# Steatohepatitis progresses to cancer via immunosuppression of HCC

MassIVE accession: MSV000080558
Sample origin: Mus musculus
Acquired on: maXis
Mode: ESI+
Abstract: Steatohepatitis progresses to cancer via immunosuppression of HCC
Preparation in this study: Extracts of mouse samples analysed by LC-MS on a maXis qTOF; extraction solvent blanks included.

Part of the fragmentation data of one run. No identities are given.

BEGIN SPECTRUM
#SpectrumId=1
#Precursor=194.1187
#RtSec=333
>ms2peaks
120.0778: 7 | 130.0115: 12 | 130.9639: 12 | 131.0090: 10
135.0503: 20 | 164.9725: 10 | 167.0296: 10 | 177.0538: 8
178.1303: 4 | 194.1195: 100
END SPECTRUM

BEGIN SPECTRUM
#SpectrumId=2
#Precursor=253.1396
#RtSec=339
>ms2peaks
85.0867: 13 | 100.9908: 14 | 112.0273: 11 | 131.0037: 10
149.0935: 9 | 185.1305: 10 | 191.9776: 11 | 224.1168: 15
227.1163: 9 | 233.1313: 13 | 240.0871: 12 | 242.1358: 10
245.1343: 10 | 253.1371: 100
END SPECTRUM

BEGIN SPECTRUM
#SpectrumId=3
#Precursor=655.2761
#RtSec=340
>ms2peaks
86.0984: 4 | 157.1384: 3 | 354.2668: 3 | 469.2495: 3
477.2260: 3 | 487.2758: 3 | 523.2339: 7 | 536.2308: 3
537.2456: 4 | 555.2477: 3 | 565.2098: 3 | 596.2595: 18
597.2765: 4 | 655.2755: 100
END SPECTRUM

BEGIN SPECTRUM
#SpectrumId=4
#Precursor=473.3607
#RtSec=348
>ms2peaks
95.0858: 35 | 133.1102: 18 | 159.1141: 32 | 160.1230: 22
189.1595: 23 | 203.1829: 26 | 213.1676: 20 | 217.1616: 20
437.3371: 23 | 438.3474: 26 | 455.3521: 27 | 456.3583: 24
471.3081: 21 | 473.3591: 100
END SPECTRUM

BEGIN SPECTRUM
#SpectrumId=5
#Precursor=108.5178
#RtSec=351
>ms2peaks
81.0292: 53 | 86.0078: 69 | 87.0037: 100 | 92.0492: 35
END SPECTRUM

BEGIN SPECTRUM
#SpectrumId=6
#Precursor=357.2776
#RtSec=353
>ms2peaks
83.0863: 17 | 121.1038: 19 | 127.0758: 16 | 133.1012: 35
147.1161: 19 | 149.1315: 25 | 161.1362: 15 | 215.1782: 16
221.1474: 29 | 254.1578: 17 | 273.0667: 18 | 293.9409: 15
322.2895: 19 | 357.2749: 100
END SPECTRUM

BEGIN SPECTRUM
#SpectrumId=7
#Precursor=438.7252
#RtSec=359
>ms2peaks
109.0997: 6 | 145.1004: 6 | 170.9977: 6 | 201.0055: 7
261.0281: 19 | 279.0381: 21 | 335.0280: 48 | 353.0373: 9
418.2105: 9 | 418.7120: 7 | 427.2183: 100 | 427.7152: 27
428.2157: 14 | 429.2207: 7
END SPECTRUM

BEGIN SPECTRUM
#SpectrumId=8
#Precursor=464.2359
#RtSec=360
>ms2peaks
161.1287: 11 | 190.9859: 14 | 237.0341: 12 | 253.2001: 16
261.0248: 10 | 279.0395: 28 | 297.0027: 11 | 335.0251: 66
418.2126: 15 | 426.1920: 17 | 427.2168: 100 | 427.3377: 11
427.7253: 30 | 429.2191: 19
END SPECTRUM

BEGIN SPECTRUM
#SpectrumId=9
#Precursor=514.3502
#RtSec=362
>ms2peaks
131.0789: 3 | 136.0732: 4 | 173.1286: 4 | 195.0098: 3
404.9669: 3 | 417.2108: 4 | 440.3162: 3 | 454.2923: 3
484.3409: 4 | 485.3462: 5 | 496.3436: 7 | 509.9988: 3
510.3091: 3 | 514.3530: 100
END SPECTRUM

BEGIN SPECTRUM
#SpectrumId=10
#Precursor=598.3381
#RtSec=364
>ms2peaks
120.0797: 7 | 162.0541: 63 | 163.0620: 21 | 190.0515: 23
208.0587: 100 | 213.1644: 10 | 214.1680: 12 | 226.1199: 8
387.0517: 8 | 414.8442: 8 | 562.3675: 7 | 564.3645: 7
579.3663: 8 | 596.3282: 9
END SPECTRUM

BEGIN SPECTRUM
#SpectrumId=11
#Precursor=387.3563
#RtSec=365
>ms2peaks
161.1304: 13 | 164.0452: 13 | 173.1269: 13 | 275.1982: 12
286.9900: 12 | 334.3212: 13 | 337.2478: 16 | 352.3202: 68
355.2563: 15 | 369.2234: 12 | 369.3438: 47 | 370.3470: 34
371.2563: 29 | 387.3605: 100
END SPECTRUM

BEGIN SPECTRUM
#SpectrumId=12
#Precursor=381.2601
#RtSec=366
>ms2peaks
107.0945: 9 | 164.0463: 11 | 165.1611: 8 | 172.0785: 7
216.9934: 8 | 261.1972: 7 | 326.8182: 11 | 337.1999: 12
341.3487: 8 | 361.2795: 11 | 379.2012: 8 | 379.2451: 41
379.3103: 7 | 381.2603: 100
END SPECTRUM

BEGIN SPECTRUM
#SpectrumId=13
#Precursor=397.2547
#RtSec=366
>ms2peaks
135.0785: 6 | 169.1046: 7 | 251.1182: 8 | 257.0974: 7
309.1679: 6 | 328.6755: 12 | 332.1786: 7 | 340.2836: 7
356.9928: 7 | 361.2928: 6 | 377.2611: 6 | 377.3104: 13
395.3223: 13 | 397.2572: 100
END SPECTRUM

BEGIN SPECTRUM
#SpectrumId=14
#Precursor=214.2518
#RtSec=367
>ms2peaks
125.9851: 18 | 132.9582: 8 | 150.9706: 10 | 174.9639: 6
177.1286: 9 | 180.0719: 11 | 195.1373: 8 | 200.1220: 11
209.9777: 6 | 214.2542: 100
END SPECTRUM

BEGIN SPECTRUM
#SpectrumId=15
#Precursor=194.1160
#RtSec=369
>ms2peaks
89.0605: 6 | 133.9231: 6 | 135.0443: 5 | 138.1262: 8
152.9313: 7 | 167.0184: 8 | 170.9560: 14 | 170.9773: 13
176.1006: 11 | 178.9868: 9 | 182.0343: 13 | 185.0203: 10
194.1151: 100
END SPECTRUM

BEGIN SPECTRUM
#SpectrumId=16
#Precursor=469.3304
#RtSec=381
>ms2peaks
86.0961: 16 | 95.0469: 15 | 123.1163: 21 | 135.1165: 20
137.1273: 17 | 185.1329: 15 | 187.1497: 23 | 191.1859: 35
203.1770: 23 | 217.1928: 18 | 219.1384: 16 | 251.9953: 16
346.2029: 15 | 469.3288: 100
END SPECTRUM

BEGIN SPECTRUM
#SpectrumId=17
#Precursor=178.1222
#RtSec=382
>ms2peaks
99.0085: 7 | 119.0515: 9 | 120.0666: 9 | 121.0251: 7
148.1844: 10 | 148.9954: 9 | 152.0089: 7 | 155.9754: 6
160.0593: 7 | 161.0207: 6 | 167.0246: 18 | 175.0163: 8
178.1202: 100
END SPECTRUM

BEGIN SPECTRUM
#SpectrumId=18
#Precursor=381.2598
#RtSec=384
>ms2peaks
165.0568: 10 | 265.1095: 8 | 275.1178: 8 | 291.0570: 8
299.2015: 9 | 326.2701: 8 | 327.1849: 8 | 331.0884: 13
357.2371: 11 | 359.1821: 9 | 379.2122: 15 | 379.3020: 8
379.3366: 9 | 381.2605: 100
END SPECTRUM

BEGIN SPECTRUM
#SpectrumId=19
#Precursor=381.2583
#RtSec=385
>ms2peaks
112.0275: 100 | 205.0605: 75 | 219.1929: 83 | 243.1733: 78
246.2220: 83 | 301.0916: 69 | 310.1537: 83 | 317.2098: 78
334.2477: 78 | 343.1113: 94 | 345.9455: 92 | 361.1768: 75
379.2353: 86 | 379.3132: 69
END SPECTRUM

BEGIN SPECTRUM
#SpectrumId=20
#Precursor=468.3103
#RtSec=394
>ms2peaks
125.0004: 15 | 125.0956: 4 | 184.0727: 100 | 185.0750: 5
266.2019: 4 | 285.2434: 7 | 299.2570: 4 | 333.1309: 5
357.2308: 5 | 412.3212: 5 | 428.2323: 5 | 451.3143: 7
451.7296: 6 | 468.3083: 69
END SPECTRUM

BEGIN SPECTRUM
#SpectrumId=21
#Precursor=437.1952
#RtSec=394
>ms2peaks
129.1020: 8 | 173.1251: 10 | 177.1738: 8 | 189.1645: 11
211.1471: 9 | 215.1793: 8 | 242.1190: 7 | 299.1148: 8
309.9684: 8 | 353.0723: 7 | 373.1248: 8 | 412.3300: 7
435.2134: 8 | 437.1945: 100
END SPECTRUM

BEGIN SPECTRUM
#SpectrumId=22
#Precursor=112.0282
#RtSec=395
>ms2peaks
84.0189: 24 | 89.0045: 18 | 90.0154: 35 | 91.0303: 20
93.0222: 19 | 97.0107: 32 | 97.0270: 29 | 98.0043: 20
98.0190: 20 | 99.0224: 35 | 100.0172: 19 | 107.0085: 21
109.0172: 30 | 112.0286: 100
END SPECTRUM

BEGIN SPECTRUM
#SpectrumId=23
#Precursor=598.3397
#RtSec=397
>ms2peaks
136.0769: 6 | 162.0546: 58 | 163.0559: 9 | 190.0479: 28
208.0593: 100 | 209.0645: 9 | 245.1497: 5 | 355.2642: 34
356.2676: 9 | 531.3179: 5 | 562.3292: 5 | 575.3311: 5
580.3265: 6 | 593.3372: 4
END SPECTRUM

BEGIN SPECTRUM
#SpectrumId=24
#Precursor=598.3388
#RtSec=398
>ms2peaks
162.0529: 50 | 190.0485: 10 | 192.0640: 4 | 199.1458: 5
204.0717: 4 | 208.0603: 100 | 209.0618: 5 | 355.2654: 37
356.2730: 5 | 383.9023: 4 | 517.3004: 4 | 562.2980: 4
575.3288: 4 | 580.3082: 5
END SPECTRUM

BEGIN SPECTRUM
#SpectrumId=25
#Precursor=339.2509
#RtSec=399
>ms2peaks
145.0934: 6 | 166.0864: 6 | 171.0296: 9 | 171.1389: 6
203.1054: 6 | 244.9908: 6 | 247.1197: 6 | 253.0472: 8
277.1223: 6 | 298.3031: 6 | 321.2213: 9 | 337.1135: 7
337.2346: 12 | 339.2472: 100
END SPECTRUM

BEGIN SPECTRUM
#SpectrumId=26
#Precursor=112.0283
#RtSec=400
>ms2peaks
78.9994: 19 | 79.0167: 20 | 84.0167: 16 | 88.0074: 14
89.0015: 15 | 92.0059: 10 | 97.0096: 40 | 98.0203: 33
99.0223: 23 | 100.0302: 7 | 106.0161: 16 | 107.0090: 14
110.0160: 29 | 112.0288: 100
END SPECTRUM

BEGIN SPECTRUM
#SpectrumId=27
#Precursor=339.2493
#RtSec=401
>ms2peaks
133.0339: 7 | 152.0728: 7 | 158.9765: 8 | 167.0283: 8
191.0063: 7 | 203.1396: 7 | 221.1338: 7 | 268.1329: 13
269.8970: 9 | 285.1067: 7 | 286.9523: 7 | 305.1644: 8
319.1955: 11 | 339.2532: 100
END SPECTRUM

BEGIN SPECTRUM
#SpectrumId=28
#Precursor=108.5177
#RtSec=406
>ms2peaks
86.5166: 6 | 87.0049: 24 | 93.0214: 12 | 97.5144: 10
98.0225: 10 | 98.5121: 100
END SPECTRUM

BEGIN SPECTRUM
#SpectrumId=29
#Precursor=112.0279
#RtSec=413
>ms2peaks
84.0178: 15 | 88.0062: 13 | 88.0229: 13 | 89.0018: 18
93.0225: 27 | 97.0114: 53 | 98.0067: 12 | 100.8967: 12
109.0213: 24 | 110.0204: 10 | 112.0280: 100
END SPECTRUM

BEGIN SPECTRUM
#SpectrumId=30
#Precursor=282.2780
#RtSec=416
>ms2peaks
136.9330: 10 | 172.9499: 13 | 178.0981: 14 | 191.0088: 7
199.0735: 6 | 207.0068: 8 | 210.2215: 7 | 212.1700: 6
228.9757: 12 | 241.1247: 9 | 246.0882: 9 | 247.9263: 7
252.2673: 15 | 282.2809: 100
END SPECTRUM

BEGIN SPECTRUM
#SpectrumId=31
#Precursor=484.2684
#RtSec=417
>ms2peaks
88.0401: 17 | 106.0497: 20 | 155.0124: 29 | 184.0780: 36
205.1964: 13 | 260.0501: 11 | 299.2570: 100 | 300.2610: 21
312.2566: 10 | 379.2242: 40 | 411.0039: 17 | 466.2538: 30
482.3224: 23 | 484.2626: 52
END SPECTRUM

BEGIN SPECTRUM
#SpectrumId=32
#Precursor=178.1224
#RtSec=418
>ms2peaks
91.0552: 13 | 119.0473: 35 | 121.0505: 8 | 125.9621: 7
131.0079: 13 | 137.0235: 11 | 137.9654: 8 | 153.9371: 9
156.9719: 8 | 167.0211: 7 | 178.1245: 100
END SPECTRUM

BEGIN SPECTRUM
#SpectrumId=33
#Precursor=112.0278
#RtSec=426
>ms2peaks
78.9996: 12 | 87.9601: 8 | 88.0057: 28 | 90.0168: 9
93.0208: 26 | 96.9893: 13 | 97.0097: 30 | 98.0063: 22
100.0126: 27 | 103.0242: 11 | 106.0134: 17 | 109.0179: 26
112.0279: 100
END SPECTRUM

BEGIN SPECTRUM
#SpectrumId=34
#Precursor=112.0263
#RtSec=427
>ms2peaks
84.0158: 19 | 88.0044: 52 | 88.9512: 19 | 89.0014: 19
90.0172: 18 | 93.0203: 60 | 97.0086: 38 | 98.0077: 100
99.0202: 24 | 100.0148: 19 | 100.9974: 26 | 106.0142: 96
107.0219: 28 | 109.0179: 47
END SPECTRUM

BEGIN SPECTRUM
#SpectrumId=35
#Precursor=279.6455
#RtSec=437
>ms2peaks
104.1055: 100 | 112.9905: 42 | 118.9181: 39 | 124.9981: 68
131.0061: 48 | 152.0118: 40 | 162.9489: 49 | 184.0703: 93
210.9719: 41 | 216.9769: 42 | 228.9860: 54 | 241.1117: 41
244.0272: 45 | 261.1145: 52
END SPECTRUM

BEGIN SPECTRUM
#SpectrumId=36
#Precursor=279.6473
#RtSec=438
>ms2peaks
112.9910: 47 | 118.9202: 11 | 124.9988: 15 | 130.9986: 29
136.9328: 31 | 139.0339: 12 | 149.0119: 17 | 154.9402: 13
165.0083: 11 | 167.0405: 19 | 184.0722: 100 | 190.9626: 17
198.9650: 19 | 240.1021: 31
END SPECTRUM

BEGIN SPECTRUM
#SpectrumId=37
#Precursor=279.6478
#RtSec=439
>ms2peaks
104.0921: 53 | 112.9921: 33 | 118.9203: 44 | 136.9283: 26
154.9457: 31 | 167.0423: 46 | 179.9509: 33 | 180.9589: 35
184.0747: 100 | 192.9569: 32 | 198.9685: 34 | 210.9688: 48
224.1078: 29 | 249.1093: 29
END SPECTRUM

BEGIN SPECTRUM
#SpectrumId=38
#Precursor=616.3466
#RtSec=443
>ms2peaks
140.0669: 16 | 152.0698: 11 | 191.1432: 11 | 207.0016: 12
268.0637: 11 | 286.0714: 46 | 311.3315: 12 | 313.2841: 11
447.1728: 13 | 521.2159: 22 | 598.3508: 15 | 600.3056: 11
613.3379: 12 | 616.3542: 100
END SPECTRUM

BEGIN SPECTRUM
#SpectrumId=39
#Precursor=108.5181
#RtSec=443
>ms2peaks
87.0054: 90 | 98.0120: 100 | 105.0311: 41 | 107.0110: 56
END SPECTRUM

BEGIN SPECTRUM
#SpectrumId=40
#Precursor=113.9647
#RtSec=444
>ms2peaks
74.9402: 10 | 93.0242: 13 | 97.0131: 14 | 100.0077: 14
100.9520: 10 | 101.0131: 14 | 102.0090: 13 | 104.0087: 15
108.0110: 8 | 110.0291: 11 | 111.0183: 18 | 112.0177: 14
113.9632: 100
END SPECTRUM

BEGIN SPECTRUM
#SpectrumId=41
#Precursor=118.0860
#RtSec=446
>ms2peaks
103.9539: 8 | 118.0876: 100
END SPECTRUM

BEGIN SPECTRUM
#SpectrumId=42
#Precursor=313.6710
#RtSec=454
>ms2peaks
154.9457: 9 | 184.0720: 25 | 226.1481: 11 | 250.1723: 10
257.1445: 8 | 258.0394: 8 | 268.1392: 16 | 277.1540: 37
286.1622: 12 | 288.6821: 9 | 295.1802: 8 | 297.6967: 13
300.1919: 14 | 313.6723: 100
END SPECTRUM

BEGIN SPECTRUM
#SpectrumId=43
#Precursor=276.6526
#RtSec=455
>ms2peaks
95.0852: 53 | 104.1083: 36 | 167.0425: 35 | 184.0749: 100
189.0654: 27 | 195.0364: 36 | 198.9677: 44 | 206.9640: 26
212.9853: 27 | 224.7976: 33 | 239.1852: 25 | 240.1317: 29
256.9364: 25 | 268.1440: 51
END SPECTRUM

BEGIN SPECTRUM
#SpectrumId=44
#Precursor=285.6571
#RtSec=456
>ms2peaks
104.1086: 26 | 112.9902: 27 | 136.9311: 31 | 144.8654: 15
162.9504: 15 | 167.0440: 49 | 184.0720: 95 | 216.9829: 19
224.1047: 15 | 228.9779: 24 | 240.0963: 19 | 268.1506: 21
276.8878: 18 | 277.1546: 100
END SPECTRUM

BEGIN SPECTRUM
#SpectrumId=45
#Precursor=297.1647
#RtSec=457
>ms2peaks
95.0874: 32 | 131.0027: 32 | 165.0214: 41 | 166.0276: 39
184.0692: 34 | 239.2340: 34 | 240.1075: 41 | 252.9481: 45
256.0017: 63 | 258.0018: 28 | 259.9980: 38 | 274.9940: 27
277.1557: 100 | 293.1451: 53
END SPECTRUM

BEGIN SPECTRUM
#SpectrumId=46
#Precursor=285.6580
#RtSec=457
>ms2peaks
104.1079: 45 | 118.9200: 46 | 136.9366: 25 | 162.9483: 36
180.9580: 53 | 184.0743: 76 | 193.1280: 25 | 210.9666: 52
225.0435: 26 | 267.8032: 25 | 268.2958: 41 | 276.8610: 31
276.8909: 32 | 277.1562: 100
END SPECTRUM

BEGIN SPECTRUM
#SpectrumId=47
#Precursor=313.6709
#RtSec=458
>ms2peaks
86.0984: 32 | 111.9728: 29 | 118.9234: 31 | 127.1572: 42
133.1051: 28 | 158.0417: 28 | 184.0760: 66 | 194.0387: 28
240.0928: 51 | 277.1559: 82 | 296.1838: 31 | 303.1640: 35
306.1198: 33 | 313.6703: 100
END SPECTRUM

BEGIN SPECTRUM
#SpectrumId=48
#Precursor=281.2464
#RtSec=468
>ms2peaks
86.0977: 46 | 99.0466: 34 | 112.9912: 55 | 118.9221: 44
130.9985: 37 | 136.9312: 42 | 154.9401: 49 | 172.9527: 97
184.0740: 100 | 185.0743: 33 | 198.9704: 81 | 228.9746: 60
257.1372: 59 | 263.2386: 48
END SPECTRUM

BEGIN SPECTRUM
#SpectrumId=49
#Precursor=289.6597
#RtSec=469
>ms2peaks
81.0722: 28 | 152.0142: 20 | 165.0253: 20 | 174.0295: 21
184.0706: 19 | 214.9400: 49 | 226.9417: 22 | 240.0965: 100
247.1136: 30 | 248.2556: 19 | 256.0050: 22 | 259.1308: 21
266.9615: 24 | 269.0020: 22
END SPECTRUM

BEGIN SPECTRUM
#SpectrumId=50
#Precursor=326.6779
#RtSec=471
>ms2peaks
109.1021: 28 | 147.1159: 28 | 167.0246: 29 | 184.0714: 95
215.1068: 26 | 261.9025: 28 | 262.8806: 33 | 279.8834: 39
281.1523: 100 | 282.8948: 40 | 284.9063: 34 | 285.1066: 30
289.9231: 42 | 290.1645: 79
END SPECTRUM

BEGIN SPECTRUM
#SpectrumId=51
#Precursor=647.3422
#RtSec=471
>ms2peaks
85.0293: 4 | 98.9815: 5 | 171.0050: 5 | 173.0190: 9
183.0028: 4 | 207.0040: 22 | 225.0193: 4 | 243.0256: 4
246.9815: 4 | 281.0403: 13 | 317.0629: 100 | 318.0618: 5
337.2067: 4 | 629.3298: 7
END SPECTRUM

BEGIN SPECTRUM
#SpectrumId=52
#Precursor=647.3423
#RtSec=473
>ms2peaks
109.0271: 11 | 127.0392: 6 | 133.0616: 5 | 155.0075: 6
173.0221: 12 | 183.0061: 9 | 207.0067: 14 | 225.0152: 10
243.0246: 8 | 281.0390: 19 | 317.0629: 100 | 536.0497: 6
553.1896: 5 | 629.3411: 6
END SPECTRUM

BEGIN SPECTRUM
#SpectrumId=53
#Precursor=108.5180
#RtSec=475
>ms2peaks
86.0033: 38 | 87.0062: 100 | 96.0117: 24 | 105.0302: 34
END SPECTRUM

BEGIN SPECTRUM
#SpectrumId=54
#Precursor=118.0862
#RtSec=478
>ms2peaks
85.9441: 5 | 118.0865: 100
END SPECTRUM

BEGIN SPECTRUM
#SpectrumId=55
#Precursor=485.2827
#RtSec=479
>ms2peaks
155.0106: 8 | 173.0202: 10 | 176.9911: 10 | 239.2387: 5
313.2728: 100 | 314.2754: 14 | 314.3336: 4 | 315.2839: 4
443.2440: 8 | 445.2690: 6 | 449.2608: 6 | 464.5580: 4
467.2683: 9 | 483.7446: 4
END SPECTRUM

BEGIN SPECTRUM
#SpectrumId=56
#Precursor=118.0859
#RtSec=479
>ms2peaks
94.9426: 5 | 118.0864: 100
END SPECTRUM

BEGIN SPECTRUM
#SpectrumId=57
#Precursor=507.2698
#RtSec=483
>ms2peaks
86.0977: 3 | 104.1072: 34 | 105.1113: 3 | 124.9999: 9
176.9935: 7 | 184.0741: 75 | 195.0026: 22 | 258.1150: 3
269.0449: 3 | 313.2729: 20 | 327.2876: 3 | 415.2231: 3
433.2429: 3 | 507.2698: 100
END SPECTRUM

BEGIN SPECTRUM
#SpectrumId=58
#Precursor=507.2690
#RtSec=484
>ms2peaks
104.1084: 12 | 119.8960: 2 | 125.0000: 4 | 176.9898: 5
181.0338: 2 | 184.0726: 14 | 195.0036: 11 | 240.1050: 3
269.0354: 2 | 313.2700: 4 | 339.2914: 4 | 433.2420: 2
504.2575: 2 | 507.2688: 100
END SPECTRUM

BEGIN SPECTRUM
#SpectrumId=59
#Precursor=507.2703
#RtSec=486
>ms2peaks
104.1077: 26 | 124.9987: 5 | 176.9921: 11 | 184.0756: 36
184.1628: 5 | 194.9997: 18 | 229.1486: 4 | 259.1428: 5
313.2759: 20 | 339.2897: 12 | 365.2879: 4 | 450.0009: 5
489.2659: 5 | 507.2714: 100
END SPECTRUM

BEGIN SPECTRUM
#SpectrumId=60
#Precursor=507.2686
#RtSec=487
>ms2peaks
104.1067: 26 | 120.9674: 10 | 176.9954: 12 | 184.0729: 25
195.0000: 16 | 313.2732: 16 | 337.2706: 11 | 339.2401: 10
339.2894: 100 | 368.1948: 10 | 504.2480: 10 | 504.2821: 15
505.3203: 11 | 507.2729: 70
END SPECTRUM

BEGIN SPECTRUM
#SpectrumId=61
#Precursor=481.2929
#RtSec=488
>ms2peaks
97.0931: 8 | 98.9822: 17 | 135.1140: 8 | 155.0097: 64
156.0093: 9 | 173.0203: 25 | 229.0504: 55 | 243.9953: 8
247.0592: 8 | 313.2742: 100 | 363.1087: 8 | 449.2335: 9
450.7243: 12 | 481.2985: 55
END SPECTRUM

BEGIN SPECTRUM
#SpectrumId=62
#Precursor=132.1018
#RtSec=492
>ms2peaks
86.0980: 43 | 87.0963: 7 | 90.9050: 7 | 92.9488: 7
97.0179: 10 | 100.0110: 7 | 109.0158: 10 | 112.0282: 5
118.9086: 6 | 121.9723: 5 | 132.1035: 100
END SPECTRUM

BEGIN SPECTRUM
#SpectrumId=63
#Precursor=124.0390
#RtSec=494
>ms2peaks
123.0552: 27 | 123.0919: 19 | 124.0388: 100 | 124.0875: 32
END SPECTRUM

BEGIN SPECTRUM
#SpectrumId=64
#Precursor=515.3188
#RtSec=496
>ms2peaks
155.0103: 3 | 164.1198: 2 | 247.0683: 2 | 339.2874: 2
340.2910: 17 | 341.2871: 4 | 383.7259: 2 | 420.7962: 2
471.0071: 3 | 495.3186: 3 | 504.8397: 2 | 512.2974: 2
513.2960: 2 | 515.3187: 100
END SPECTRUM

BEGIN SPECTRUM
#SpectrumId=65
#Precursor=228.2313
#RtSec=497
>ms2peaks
93.0702: 7 | 98.9768: 6 | 102.0901: 6 | 132.9581: 6
134.9914: 10 | 140.0030: 13 | 148.8353: 12 | 158.0060: 5
160.0124: 7 | 168.9773: 12 | 187.0012: 10 | 187.1051: 5
202.0404: 6 | 228.2303: 100
END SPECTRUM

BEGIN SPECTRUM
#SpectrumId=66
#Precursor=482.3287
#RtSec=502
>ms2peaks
121.1032: 4 | 175.1501: 5 | 231.8193: 4 | 309.0281: 4
310.2980: 15 | 311.3218: 4 | 341.3059: 100 | 342.3056: 13
441.3650: 7 | 449.2012: 4 | 462.2639: 4 | 464.3062: 12
465.3263: 7 | 482.3233: 63
END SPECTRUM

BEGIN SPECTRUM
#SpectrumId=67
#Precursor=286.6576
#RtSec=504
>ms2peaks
165.0359: 14 | 167.0293: 13 | 236.1505: 13 | 239.2447: 19
240.1301: 17 | 244.1525: 12 | 248.1607: 12 | 251.9141: 19
252.1158: 13 | 261.8876: 16 | 266.1466: 54 | 275.1506: 100
276.1496: 18 | 284.1550: 12
END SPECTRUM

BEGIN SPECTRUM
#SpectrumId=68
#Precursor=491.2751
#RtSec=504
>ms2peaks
155.0058: 6 | 161.0208: 5 | 176.9925: 5 | 190.9610: 6
239.2336: 14 | 251.0303: 13 | 257.2366: 5 | 313.2745: 24
331.2864: 18 | 361.2629: 6 | 428.6540: 5 | 474.3175: 5
475.2878: 8 | 491.2745: 100
END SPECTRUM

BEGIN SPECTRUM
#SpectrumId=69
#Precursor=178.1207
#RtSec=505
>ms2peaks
91.0600: 7 | 117.9475: 8 | 119.0443: 5 | 135.0486: 6
137.1012: 15 | 154.9437: 8 | 167.0279: 11 | 176.0937: 9
178.1227: 100
END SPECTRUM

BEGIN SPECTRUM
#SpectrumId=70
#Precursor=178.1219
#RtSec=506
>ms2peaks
84.9601: 9 | 131.0005: 8 | 148.1194: 5 | 149.0110: 7
156.9784: 8 | 158.0745: 11 | 158.9858: 4 | 166.9748: 8
167.0244: 5 | 178.1201: 100
END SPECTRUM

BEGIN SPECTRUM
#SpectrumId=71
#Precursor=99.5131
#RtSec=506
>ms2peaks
87.0051: 70 | 88.0071: 67 | 89.0049: 25 | 92.9476: 20
95.9949: 30 | 96.0119: 89 | 97.0105: 100 | 97.9926: 41
END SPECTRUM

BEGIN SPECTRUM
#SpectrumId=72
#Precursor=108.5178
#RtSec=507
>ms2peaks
86.0292: 48 | 87.0053: 100 | 96.0099: 51 | 98.0159: 98
105.9487: 40
END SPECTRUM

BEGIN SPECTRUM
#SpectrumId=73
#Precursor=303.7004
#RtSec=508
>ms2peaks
95.0860: 9 | 133.0951: 8 | 136.9242: 9 | 161.0465: 9
260.1758: 22 | 281.1875: 15 | 282.1661: 13 | 290.1902: 9
291.1714: 24 | 292.1924: 100 | 292.6945: 48 | 293.1962: 14
299.6758: 14 | 302.1662: 12
END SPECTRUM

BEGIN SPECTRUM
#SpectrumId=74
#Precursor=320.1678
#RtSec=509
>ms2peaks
149.0080: 33 | 159.0523: 34 | 161.0804: 38 | 170.0844: 35
184.0692: 37 | 198.0943: 34 | 201.9309: 52 | 203.0970: 34
211.9475: 33 | 281.9072: 34 | 282.1658: 35 | 291.1682: 100
299.6755: 44 | 300.1771: 33
END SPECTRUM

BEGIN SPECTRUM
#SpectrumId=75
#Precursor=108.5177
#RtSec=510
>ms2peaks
77.9858: 14 | 77.9995: 13 | 78.9997: 11 | 86.9765: 15
87.0061: 100
END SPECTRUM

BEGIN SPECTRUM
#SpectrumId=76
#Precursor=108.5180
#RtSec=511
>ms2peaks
82.9993: 50 | 87.0038: 100 | 96.0073: 78 | 98.0121: 59
99.0158: 44
END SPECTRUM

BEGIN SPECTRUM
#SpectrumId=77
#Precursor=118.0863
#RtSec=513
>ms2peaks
81.9530: 9 | 118.0875: 100
END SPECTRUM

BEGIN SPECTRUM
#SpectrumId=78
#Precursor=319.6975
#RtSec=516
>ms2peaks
113.9625: 22 | 116.9716: 21 | 139.9854: 57 | 141.9848: 24
154.9884: 37 | 175.1446: 25 | 176.1557: 18 | 201.1694: 22
216.1869: 22 | 220.1774: 18 | 234.1959: 100 | 306.6898: 17
307.1979: 16 | 309.1964: 16
END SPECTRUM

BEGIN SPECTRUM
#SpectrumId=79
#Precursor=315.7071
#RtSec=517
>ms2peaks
113.9649: 23 | 123.1121: 17 | 131.9739: 27 | 154.9715: 13
154.9916: 41 | 161.1299: 14 | 167.0205: 26 | 175.1478: 15
191.1786: 13 | 248.1537: 16 | 304.1982: 100 | 304.6981: 61
306.7044: 12 | 307.1826: 12
END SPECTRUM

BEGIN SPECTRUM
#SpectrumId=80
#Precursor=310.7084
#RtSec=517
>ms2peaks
97.9919: 7 | 149.1305: 6 | 231.1571: 16 | 240.1627: 46
249.1690: 17 | 278.1321: 9 | 287.6927: 12 | 288.1933: 8
290.1912: 5 | 296.6969: 8 | 299.1996: 100 | 299.7024: 33
300.2000: 5 | 308.2072: 22
END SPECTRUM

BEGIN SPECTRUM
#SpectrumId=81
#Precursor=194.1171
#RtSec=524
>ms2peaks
119.9590: 7 | 135.0474: 14 | 152.9452: 5 | 172.9775: 5
176.9503: 5 | 194.1152: 100
END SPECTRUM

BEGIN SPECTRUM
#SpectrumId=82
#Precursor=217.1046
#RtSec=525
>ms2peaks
109.0645: 15 | 134.9573: 10 | 135.9269: 14 | 140.9951: 13
154.9343: 14 | 155.9734: 19 | 165.1279: 16 | 168.9883: 10
177.0090: 12 | 192.9633: 12 | 203.1212: 14 | 206.9684: 12
213.1381: 14 | 217.1069: 100
END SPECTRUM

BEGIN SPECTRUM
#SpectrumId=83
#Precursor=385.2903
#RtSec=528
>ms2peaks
121.0966: 9 | 153.9407: 5 | 185.0071: 6 | 197.1372: 10
271.1284: 6 | 271.2992: 7 | 277.0428: 7 | 307.2629: 6
329.1723: 6 | 336.8783: 9 | 357.2445: 10 | 363.2079: 10
363.9134: 10 | 385.2905: 100
END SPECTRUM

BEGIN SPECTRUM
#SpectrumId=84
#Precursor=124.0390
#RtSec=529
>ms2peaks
116.9717: 2 | 124.0389: 100
END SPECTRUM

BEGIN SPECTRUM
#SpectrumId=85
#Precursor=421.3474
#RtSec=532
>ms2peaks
139.1124: 16 | 145.1006: 35 | 149.1344: 31 | 161.1322: 21
173.1356: 17 | 185.1292: 18 | 203.1720: 24 | 219.1814: 27
241.1991: 20 | 255.2111: 22 | 257.1922: 18 | 403.3343: 21
404.3476: 17 | 421.3519: 100
END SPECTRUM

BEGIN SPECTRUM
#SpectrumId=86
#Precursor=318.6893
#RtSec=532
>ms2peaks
107.0841: 35 | 113.9633: 59 | 118.9652: 26 | 139.9872: 100
154.9900: 57 | 159.0084: 29 | 159.1150: 26 | 174.1424: 30
175.1455: 26 | 187.1463: 31 | 189.1621: 33 | 207.1700: 24
232.1812: 62 | 276.9313: 22
END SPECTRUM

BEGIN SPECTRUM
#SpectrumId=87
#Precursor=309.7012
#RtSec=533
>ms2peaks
121.1026: 6 | 181.1081: 8 | 239.1537: 28 | 248.1624: 19
257.1685: 13 | 287.1897: 11 | 295.6909: 15 | 298.1936: 100
298.6921: 59 | 299.1995: 10 | 299.6943: 7 | 307.1966: 30
307.6954: 16 | 309.7047: 8
END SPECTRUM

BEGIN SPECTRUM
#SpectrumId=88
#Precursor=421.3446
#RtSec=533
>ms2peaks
121.1009: 14 | 135.1152: 22 | 149.1351: 17 | 155.0098: 26
161.1309: 18 | 175.1527: 16 | 189.1634: 17 | 190.1666: 15
201.1606: 26 | 203.1828: 21 | 215.1797: 29 | 219.1695: 15
225.1681: 19 | 421.3494: 100
END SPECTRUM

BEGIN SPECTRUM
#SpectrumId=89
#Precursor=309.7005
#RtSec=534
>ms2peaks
230.1433: 12 | 239.1566: 11 | 248.1617: 20 | 257.1617: 10
276.1379: 9 | 287.1855: 11 | 295.6914: 12 | 297.6934: 11
298.1915: 100 | 298.6974: 31 | 299.2035: 9 | 299.6918: 8
307.1977: 7 | 307.7027: 22
END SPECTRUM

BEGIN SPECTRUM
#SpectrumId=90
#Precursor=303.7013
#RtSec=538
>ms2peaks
107.0879: 16 | 137.1202: 13 | 140.1171: 15 | 147.1139: 13
178.0683: 16 | 185.0230: 13 | 195.8185: 14 | 272.1733: 14
273.1718: 23 | 280.6882: 32 | 292.1526: 18 | 292.1913: 100
292.6933: 27 | 301.1920: 28
END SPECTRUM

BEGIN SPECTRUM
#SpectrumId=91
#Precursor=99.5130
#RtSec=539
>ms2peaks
77.9999: 94 | 79.0210: 83 | 88.0072: 45 | 88.0952: 47
89.0034: 47 | 97.0079: 100 | 97.0266: 41 | 97.9621: 44
98.0098: 48
END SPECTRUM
